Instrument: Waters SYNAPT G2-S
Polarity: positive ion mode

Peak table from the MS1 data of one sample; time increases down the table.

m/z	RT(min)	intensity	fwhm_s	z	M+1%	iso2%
141.978	3.96	2.2e2	2	-	-	-
151.917	3.96	1.7e2	3	-	-	-
247.892	3.96	8.8e1	4	-	-	-
91.048	3.96	8.7e1	2	-	-	-
413.276	3.97	2.4e2	3	-	-	-
166.958	3.97	1.6e2	1	-	-	-
114.979	3.97	9.1e1	4	-	-	-
241.882	3.97	2.2e2	8	-	-	-
176.980	3.97	2.1e2	9	-	-	-
142.960	3.97	1.7e2	6	-	-	-
168.011	3.97	1.5e2	3	-	-	-
174.125	3.97	1.4e2	5	-	-	-
270.919	3.97	9.0e1	3	-	-	-
127.974	3.98	2.6e2	6	-	-	-
217.103	3.98	1.8e2	6	-	-	-
312.330	3.98	1.6e2	11	-	-	-
152.975	3.98	1.3e2	3	-	-	-
131.945	3.98	1.0e2	5	-	-	-
134.937	3.99	2.9e2	7	-	-	-
190.928	3.99	2.0e2	5	-	-	-
163.034	3.99	1.5e2	8	-	-	-
137.959	4.00	2.6e2	6	-	-	-
154.977	4.00	2.3e2	4	-	-	-
184.990	4.00	2.3e2	4	-	-	-
161.008	4.00	1.9e2	6	-	-	-
143.955	4.00	1.2e2	6	-	-	-
192.946	4.01	2.0e2	6	-	-	-
114.963	4.01	1.9e2	3	-	-	-
126.981	4.01	1.5e2	3	-	-	-
162.932	4.01	1.2e2	5	-	-	-
116.023	4.01	9.0e1	8	-	-	-
193.161	4.01	9.6e1	4	-	-	-
131.924	4.04	2.3e2	7	-	-	-
145.030	4.04	1.2e2	5	-	-	-
105.026	4.04	1.1e2	12	-	-	-
114.965	4.06	1.2e2	9	-	-	-
93.968	4.06	1.0e2	7	-	-	-
100.926	4.06	2.4e2	7	-	-	-
174.147	4.06	1.9e2	5	-	-	-
189.070	4.06	1.3e2	4	-	-	-
122.055	4.06	1.1e2	3	-	-	-
140.062	4.06	1.1e2	5	-	-	-
268.910	4.07	2.2e2	8	-	-	-
99.963	4.07	1.9e2	6	-	-	-
209.923	4.07	1.4e2	1	-	-	-
177.123	4.07	1.2e2	13	-	-	-
183.109	4.07	3.5e2	4	-	-	-
217.101	4.08	1.2e2	5	-	-	-
151.917	4.08	9.5e1	3	-	-	-
284.241	4.08	8.8e1	7	-	-	-
161.090	4.09	1.5e2	8	-	-	-
190.931	4.09	1.3e2	15	-	-	-
137.959	4.10	3.0e2	3	-	-	-
200.144	4.10	1.8e2	4	-	-	-
166.954	4.10	1.7e2	4	-	-	-
219.053	4.10	1.4e2	10	-	-	-
158.967	4.10	8.6e1	4	-	-	-
192.156	4.10	2.9e2	8	-	-	-
230.888	4.10	2.7e2	5	-	-	-
209.980	4.10	2.6e2	2	-	-	-
195.912	4.10	2.1e2	2	-	-	-
152.974	4.10	1.3e2	4	-	-	-
140.998	4.11	1.8e2	3	-	-	-
284.294	4.11	1.4e2	4	-	-	-
131.076	4.11	1.3e2	3	-	-	-
172.972	4.11	1.2e2	5	-	-	-
241.885	4.11	9.0e1	4	-	-	-
161.008	4.12	1.8e2	5	-	-	-
184.882	4.12	1.2e2	4	-	-	-
187.121	4.12	8.6e1	5	-	-	-
104.002	4.13	3.9e2	5	-	-	-
103.948	4.13	1.9e2	2	-	-	-
268.911	4.13	1.8e2	6	-	-	-
136.917	4.13	1.5e2	8	-	-	-
134.021	4.13	1.0e2	4	-	-	-
133.060	4.13	8.6e1	7	-	-	-
214.912	4.14	3.2e2	1	-	-	-
118.080	4.14	2.1e2	5	-	-	-
143.953	4.14	1.2e2	3	-	-	-
182.957	4.14	2.5e2	9	-	-	-
172.129	4.14	1.6e2	3	-	-	-
219.056	4.14	1.4e2	3	-	-	-
156.037	4.15	2.6e2	4	-	-	-
151.918	4.15	2.0e2	3	-	-	-
86.946	4.15	1.4e2	2	-	-	-
229.137	4.15	1.3e2	5	-	-	-
98.955	4.16	4.5e2	7	-	-	-
193.927	4.16	2.0e2	9	-	-	-
200.142	4.17	3.2e2	3	-	-	-
161.092	4.17	1.5e2	6	-	-	-
138.984	4.17	1.5e2	5	-	-	-
177.945	4.17	1.5e2	5	-	-	-
138.960	4.17	1.4e2	4	-	-	-
367.266	4.17	1.1e2	2	-	-	-
161.007	4.18	2.8e2	3	-	-	-
184.990	4.18	1.9e2	7	-	-	-
181.104	4.18	1.6e2	7	-	-	-
182.961	4.19	1.9e2	6	-	-	-
229.141	4.19	1.7e2	8	-	-	-
209.927	4.19	1.6e2	2	-	-	-
187.123	4.19	1.3e2	6	-	-	-
93.968	4.19	1.1e2	4	-	-	-
98.968	4.19	9.2e1	2	-	-	-
134.937	4.19	2.4e2	2	-	-	-
127.974	4.19	1.9e2	6	-	-	-
195.998	4.19	1.5e2	3	-	-	-
429.254	4.19	1.2e2	2	-	-	-
152.974	4.19	1.0e2	2	-	-	-
176.980	4.19	1.0e2	8	-	-	-
131.076	4.20	1.3e2	2	-	-	-
116.025	4.20	1.2e2	5	-	-	-
140.063	4.20	1.2e2	8	-	-	-
192.943	4.21	2.3e2	1	-	-	-
246.861	4.21	1.9e2	9	-	-	-
133.921	4.21	1.6e2	5	-	-	-
199.145	4.21	1.4e2	5	-	-	-
219.052	4.21	1.4e2	3	-	-	-
130.003	4.21	8.5e1	6	-	-	-
174.144	4.21	3.4e2	3	-	-	-
125.980	4.21	2.7e2	4	-	-	-
280.874	4.21	2.1e2	6	-	-	-
120.005	4.21	2.0e2	3	-	-	-
95.967	4.22	2.1e2	7	-	-	-
140.957	4.22	1.4e2	4	-	-	-
136.925	4.25	2.9e2	4	-	-	-
100.950	4.25	2.7e2	5	-	-	-
142.959	4.25	2.1e2	8	-	-	-
241.883	4.25	1.9e2	3	-	-	-
209.979	4.25	1.4e2	7	-	-	-
114.958	4.25	2.6e2	3	-	-	-
214.915	4.25	2.4e2	6	-	-	-
219.054	4.25	1.7e2	4	-	-	-
213.886	4.25	8.9e1	4	-	-	-
192.947	4.26	1.6e2	4	-	-	-
209.924	4.27	1.6e2	5	-	-	-
214.139	4.27	1.5e2	12	-	-	-
192.143	4.27	1.3e2	5	-	-	-
139.958	4.27	1.0e2	4	-	-	-
182.958	4.27	2.9e2	9	-	-	-
104.002	4.27	2.8e2	9	-	-	-
217.105	4.27	2.0e2	6	-	-	-
112.964	4.27	1.6e2	3	-	-	-
145.033	4.27	1.2e2	2	-	-	-
214.917	4.28	2.6e2	2	-	-	-
136.069	4.28	1.2e2	2	-	-	-
130.961	4.28	1.0e2	3	-	-	-
152.977	4.28	8.5e1	4	-	-	-
114.964	4.29	1.4e2	12	-	-	-
301.077	4.30	2.6e2	2	-	-	-
284.238	4.30	1.4e2	8	-	-	-
126.982	4.30	9.1e1	5	-	-	-
102.007	4.30	4.5e2	2	-	-	-
197.126	4.30	2.2e2	5	-	-	-
126.965	4.30	1.8e2	4	-	-	-
192.938	4.30	1.6e2	3	-	-	-
92.993	4.30	1.3e2	9	-	-	-
161.008	4.31	2.5e2	8	-	-	-
116.022	4.31	1.3e2	7	-	-	-
195.909	4.31	3.0e2	10	-	-	-
177.125	4.31	1.6e2	8	-	-	-
141.978	4.32	2.8e2	3	-	-	-
154.978	4.32	2.4e2	5	-	-	-
293.111	4.32	1.5e2	6	-	-	-
118.080	4.32	1.8e2	12	-	-	-
99.961	4.32	1.8e2	4	-	-	-
120.005	4.32	1.1e2	6	-	-	-
100.925	4.33	2.4e2	2	-	-	-
170.091	4.33	1.5e2	2	-	-	-
139.957	4.33	1.4e2	6	-	-	-
110.003	4.33	1.3e2	2	-	-	-
413.276	4.33	1.1e2	2	-	-	-
230.888	4.34	3.3e2	8	-	-	-
191.940	4.35	1.5e2	6	-	-	-
94.958	4.35	1.5e2	9	-	-	-
171.145	4.35	4.1e2	4	-	-	-
168.949	4.35	1.4e2	4	-	-	-
163.034	4.35	1.3e2	7	-	-	-
86.012	4.35	1.3e2	5	-	-	-
124.949	4.35	1.1e2	1	-	-	-
104.002	4.36	2.9e2	5	-	-	-
151.917	4.36	2.5e2	7	-	-	-
229.138	4.36	2.2e2	4	-	-	-
246.861	4.36	1.4e2	4	-	-	-
161.091	4.36	1.3e2	2	-	-	-
162.932	4.36	1.2e2	5	-	-	-
174.077	4.36	1.0e2	4	-	-	-
187.122	4.36	9.8e1	7	-	-	-
154.970	4.36	9.5e1	2	-	-	-
145.030	4.36	9.0e1	4	-	-	-
137.959	4.36	3.2e2	11	-	-	-
214.915	4.36	2.7e2	5	-	-	-
161.006	4.36	2.2e2	6	-	-	-
114.958	4.36	2.1e2	2	-	-	-
136.916	4.36	1.6e2	2	-	-	-
284.240	4.36	1.2e2	2	-	-	-
223.904	4.36	1.1e2	4	-	-	-
413.271	4.37	1.6e2	4	-	-	-
152.975	4.37	9.5e1	5	-	-	-
166.954	4.38	1.9e2	10	-	-	-
192.939	4.38	1.5e2	6	-	-	-
86.947	4.38	1.0e2	3	-	-	-
192.946	4.38	2.0e2	7	-	-	-
109.963	4.38	1.7e2	2	-	-	-
131.924	4.38	1.6e2	6	-	-	-
174.144	4.38	1.3e2	9	-	-	-
279.862	4.38	9.1e1	4	-	-	-
157.078	4.39	2.6e2	4	-	-	-
229.142	4.39	1.8e2	1	-	-	-
98.967	4.39	1.1e2	3	-	-	-
136.925	4.39	3.0e2	3	-	-	-
125.981	4.39	2.4e2	4	-	-	-
142.957	4.39	2.2e2	3	-	-	-
126.982	4.40	1.8e2	4	-	-	-
281.100	4.40	1.4e2	4	-	-	-
130.059	4.40	1.1e2	3	-	-	-
191.915	4.40	9.2e1	2	-	-	-
111.962	4.40	2.8e2	3	-	-	-
140.063	4.40	1.7e2	3	-	-	-
268.908	4.40	1.6e2	6	-	-	-
156.958	4.40	1.4e2	3	-	-	-
138.966	4.40	1.3e2	3	-	-	-
133.922	4.40	9.5e1	5	-	-	-
191.937	4.41	3.2e2	7	-	-	-
131.924	4.41	2.0e2	15	-	-	-
284.295	4.41	1.8e2	5	-	-	-
156.037	4.42	3.4e2	4	-	-	-
115.001	4.42	1.6e2	6	-	-	-
214.139	4.42	1.4e2	6	-	-	-
201.886	4.42	1.3e2	7	-	-	-
177.944	4.42	1.2e2	8	-	-	-
192.140	4.42	8.5e1	3	-	-	-
141.978	4.43	2.1e2	7	-	-	-
149.018	4.43	2.0e2	4	-	-	-
127.950	4.44	9.8e1	7	-	-	-
209.924	4.47	2.9e2	5	-	-	-
140.960	4.47	2.0e2	6	-	-	-
172.129	4.47	2.0e2	8	-	-	-
268.912	4.47	1.9e2	4	-	-	-
214.918	4.47	1.8e2	4	-	-	-
92.960	4.47	8.7e1	8	-	-	-
127.974	4.47	2.4e2	7	-	-	-
181.929	4.47	2.2e2	4	-	-	-
138.958	4.47	2.0e2	6	-	-	-
197.125	4.47	1.6e2	6	-	-	-
199.177	4.47	1.6e2	3	-	-	-
222.123	4.47	1.2e2	5	-	-	-
233.099	4.47	1.1e2	5	-	-	-
111.086	4.47	8.7e1	6	-	-	-
312.332	4.48	1.1e2	8	-	-	-
88.973	4.48	1.0e2	2	-	-	-
204.115	4.49	1.3e2	3	-	-	-
97.954	4.49	1.2e2	4	-	-	-
182.132	4.49	9.2e1	6	-	-	-
138.964	4.50	2.6e2	2	-	-	-
130.960	4.50	1.7e2	6	-	-	-
98.978	4.50	9.3e1	5	-	-	-
174.144	4.51	2.5e2	2	-	-	-
171.142	4.51	1.6e2	5	-	-	-
139.958	4.51	1.5e2	4	-	-	-
125.101	4.51	8.7e1	2	-	-	-
193.925	4.51	2.0e2	3	-	-	-
161.091	4.51	1.5e2	5	-	-	-
429.249	4.52	1.6e2	8	-	-	-
112.964	4.52	1.5e2	6	-	-	-
246.861	4.52	1.2e2	5	-	-	-
413.279	4.53	1.7e2	3	-	-	-
281.101	4.53	1.4e2	3	-	-	-
207.981	4.54	2.0e2	2	-	-	-
152.974	4.54	1.1e2	2	-	-	-
122.053	4.54	9.8e1	5	-	-	-
157.079	4.55	2.7e2	6	-	-	-
307.862	4.55	1.2e2	3	-	-	-
216.098	4.55	1.9e2	3	-	-	-
105.027	4.55	1.4e2	4	-	-	-
181.103	4.55	1.3e2	4	-	-	-
230.888	4.56	2.6e2	4	-	-	-
268.911	4.56	2.2e2	2	-	-	-
126.967	4.56	1.4e2	5	-	-	-
86.012	4.56	1.3e2	6	-	-	-
384.272	4.56	1.1e2	3	-	-	-
98.964	4.56	9.1e1	9	-	-	-
182.958	4.56	3.5e2	2	-	-	-
301.076	4.56	3.5e2	3	-	-	-
140.997	4.56	2.6e2	2	-	-	-
142.960	4.56	1.8e2	12	-	-	-
97.955	4.56	1.4e2	4	-	-	-
177.122	4.57	1.4e2	2	-	-	-
258.887	4.57	1.1e2	8	-	-	-
168.949	4.57	2.2e2	2	-	-	-
156.956	4.57	1.6e2	4	-	-	-
114.960	4.57	1.3e2	4	-	-	-
95.967	4.59	2.5e2	2	-	-	-
209.977	4.59	1.8e2	4	-	-	-
138.958	4.59	1.1e2	3	-	-	-
125.981	4.60	2.3e2	8	-	-	-
268.908	4.60	2.3e2	4	-	-	-
118.080	4.60	1.6e2	3	-	-	-
187.122	4.60	1.6e2	4	-	-	-
145.029	4.60	1.2e2	2	-	-	-
100.926	4.60	1.2e2	3	-	-	-
174.075	4.60	1.0e2	3	-	-	-
136.917	4.60	9.7e1	7	-	-	-
195.909	4.60	3.5e2	6	-	-	-
166.954	4.60	1.6e2	3	-	-	-
429.246	4.60	1.4e2	3	-	-	-
103.949	4.60	1.0e2	4	-	-	-
191.935	4.61	3.3e2	4	-	-	-
154.978	4.61	2.1e2	6	-	-	-
139.958	4.61	1.8e2	3	-	-	-
109.963	4.62	1.2e2	3	-	-	-
152.974	4.62	1.1e2	2	-	-	-
104.002	4.62	3.4e2	3	-	-	-
140.087	4.62	1.2e2	3	-	-	-
222.956	4.62	9.5e1	6	-	-	-
88.007	4.62	9.0e1	2	-	-	-
171.145	4.63	3.3e2	6	-	-	-
192.156	4.63	3.2e2	8	-	-	-
279.862	4.63	8.7e1	2	-	-	-
233.099	4.63	1.6e2	8	-	-	-
190.931	4.64	1.6e2	4	-	-	-
163.034	4.64	1.3e2	10	-	-	-
78.978	4.64	8.8e1	4	-	-	-
214.915	4.64	3.7e2	5	-	-	-
112.963	4.64	1.4e2	6	-	-	-
161.091	4.64	1.4e2	7	-	-	-
201.882	4.64	8.6e1	5	-	-	-
140.063	4.68	1.8e2	8	-	-	-
284.240	4.68	1.5e2	5	-	-	-
114.958	4.68	1.1e2	8	-	-	-
181.105	4.69	1.8e2	6	-	-	-
140.996	4.69	1.8e2	6	-	-	-
229.140	4.69	1.3e2	14	-	-	-
183.108	4.69	2.7e2	9	-	-	-
223.905	4.69	1.3e2	6	-	-	-
212.971	4.69	1.1e2	7	-	-	-
210.928	4.69	9.7e1	5	-	-	-
191.937	4.70	2.8e2	9	-	-	-
178.119	4.70	1.2e2	4	-	-	-
170.113	4.70	9.4e1	6	-	-	-
104.002	4.71	2.7e2	14	-	-	-
184.990	4.71	2.2e2	9	-	-	-
114.965	4.71	1.7e2	3	-	-	-
191.940	4.71	1.3e2	3	-	-	-
196.000	4.71	1.2e2	4	-	-	-
301.077	4.72	3.7e2	5	-	-	-
138.965	4.72	2.4e2	6	-	-	-
195.117	4.72	2.1e2	6	-	-	-
98.964	4.72	1.7e2	9	-	-	-
172.129	4.72	1.7e2	10	-	-	-
143.954	4.72	1.4e2	4	-	-	-
145.031	4.72	1.3e2	4	-	-	-
122.089	4.72	1.0e2	4	-	-	-
88.974	4.72	8.8e1	7	-	-	-
126.966	4.73	2.4e2	4	-	-	-
141.977	4.73	2.2e2	2	-	-	-
199.178	4.73	1.5e2	8	-	-	-
184.881	4.73	1.3e2	6	-	-	-
136.916	4.73	1.3e2	5	-	-	-
99.961	4.74	1.8e2	5	-	-	-
181.932	4.74	1.7e2	4	-	-	-
284.235	4.74	8.9e1	4	-	-	-
209.924	4.74	2.8e2	8	-	-	-
149.018	4.74	2.3e2	6	-	-	-
214.139	4.74	2.2e2	4	-	-	-
200.139	4.74	2.2e2	4	-	-	-
130.002	4.74	1.7e2	8	-	-	-
110.003	4.74	1.4e2	3	-	-	-
126.980	4.74	1.3e2	3	-	-	-
429.252	4.74	9.9e1	4	-	-	-
197.120	4.74	9.8e1	3	-	-	-
312.327	4.75	1.6e2	3	-	-	-
279.866	4.75	1.2e2	4	-	-	-
90.970	4.75	1.0e2	4	-	-	-
231.082	4.75	8.5e1	3	-	-	-
208.941	4.76	1.4e2	2	-	-	-
177.122	4.76	1.4e2	10	-	-	-
246.860	4.76	1.7e2	3	-	-	-
176.981	4.76	1.7e2	3	-	-	-
130.059	4.76	1.6e2	3	-	-	-
125.982	4.76	1.1e2	2	-	-	-
414.277	4.76	1.0e2	4	-	-	-
197.125	4.77	1.8e2	10	-	-	-
112.949	4.77	1.5e2	11	-	-	-
429.248	4.77	1.4e2	3	-	-	-
189.017	4.77	9.2e1	3	-	-	-
138.981	4.77	8.7e1	1	-	-	-
192.156	4.77	4.2e2	3	-	-	-
181.930	4.77	3.0e2	2	-	-	-
192.946	4.77	2.6e2	4	-	-	-
209.979	4.77	1.1e2	2	-	-	-
156.038	4.78	3.3e2	4	-	-	-
260.937	4.78	1.1e2	3	-	-	-
124.951	4.78	2.1e2	3	-	-	-
100.926	4.78	1.3e2	9	-	-	-
166.955	4.78	1.3e2	11	-	-	-
151.918	4.79	3.0e2	3	-	-	-
125.102	4.79	1.1e2	3	-	-	-
230.889	4.80	2.1e2	6	-	-	-
154.975	4.80	1.6e2	3	-	-	-
94.958	4.80	1.2e2	7	-	-	-
